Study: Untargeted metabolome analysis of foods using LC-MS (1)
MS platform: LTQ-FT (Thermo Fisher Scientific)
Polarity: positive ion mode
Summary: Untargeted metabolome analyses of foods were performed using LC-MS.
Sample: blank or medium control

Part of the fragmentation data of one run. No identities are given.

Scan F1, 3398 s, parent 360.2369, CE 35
150.9864	13
212.9562	13
229.1889	25
238.1247	13
247.0786	15
285.0782	19
286.3255	16
289.3395	15
310.9485	26
324.3471	13
325.0512	52
341.3143	25
342.1566	100
342.9787	61

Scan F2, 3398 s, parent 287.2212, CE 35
120.8507	4
159.1046	8
174.9598	13
177.0478	8
199.1314	4
213.1490	8
223.1559	6
225.1785	5
227.2465	5
228.7921	4
240.9304	15
251.1397	6
269.1080	100
270.1568	6

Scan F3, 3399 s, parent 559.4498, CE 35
211.1864	21
257.1042	30
332.9899	24
343.1391	14
397.1816	36
427.1944	20
429.3387	41
469.4437	15
505.4693	18
513.0246	21
518.0676	22
523.4944	61
540.9496	100
541.9459	60

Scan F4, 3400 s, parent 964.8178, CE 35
857.1107	100
883.0646	16
947.4318	20

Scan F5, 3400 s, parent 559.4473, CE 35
202.0224	46
226.8952	100
306.9555	55
321.0181	79
437.2809	78
485.0602	16
532.5662	74
541.3481	28

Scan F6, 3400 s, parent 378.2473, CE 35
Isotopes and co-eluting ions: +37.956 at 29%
128.9103	35
183.1659	29
208.9315	18
210.8233	16
215.1083	46
217.1339	18
279.2291	31
289.0027	76
324.8484	15
328.8686	18
337.0752	61
343.0725	78
360.2477	100
361.1633	89

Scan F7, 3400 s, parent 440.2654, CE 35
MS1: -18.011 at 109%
241.2714	11
301.2556	21
310.0094	21
330.2520	38
351.4194	15
369.3791	27
372.8864	29
375.9772	18
394.2970	27
395.1289	27
398.9078	18
412.1110	14
422.1312	100
423.0163	26

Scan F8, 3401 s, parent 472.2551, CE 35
231.2827	5
286.1884	6
315.3628	15
353.0838	6
355.3452	8
407.8441	5
423.3319	5
426.0492	7
430.0691	10
431.2246	25
449.5426	10
454.0186	100
455.1342	29
463.4369	27

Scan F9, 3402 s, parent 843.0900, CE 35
294.0021	57
300.3005	32
381.3777	30
541.5258	71
757.2589	100
804.4224	26
806.7717	50
824.3981	50

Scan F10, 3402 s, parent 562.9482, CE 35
432.3962	27
459.8626	100
464.9067	48
527.4296	22
544.7491	33
547.0438	40

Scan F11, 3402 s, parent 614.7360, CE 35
311.2524	36
388.3246	20
391.1938	88
489.2872	100
587.8323	8

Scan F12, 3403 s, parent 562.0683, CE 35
225.1223	29
507.5632	82
511.0876	66
516.2110	100
523.5467	89
544.3969	44
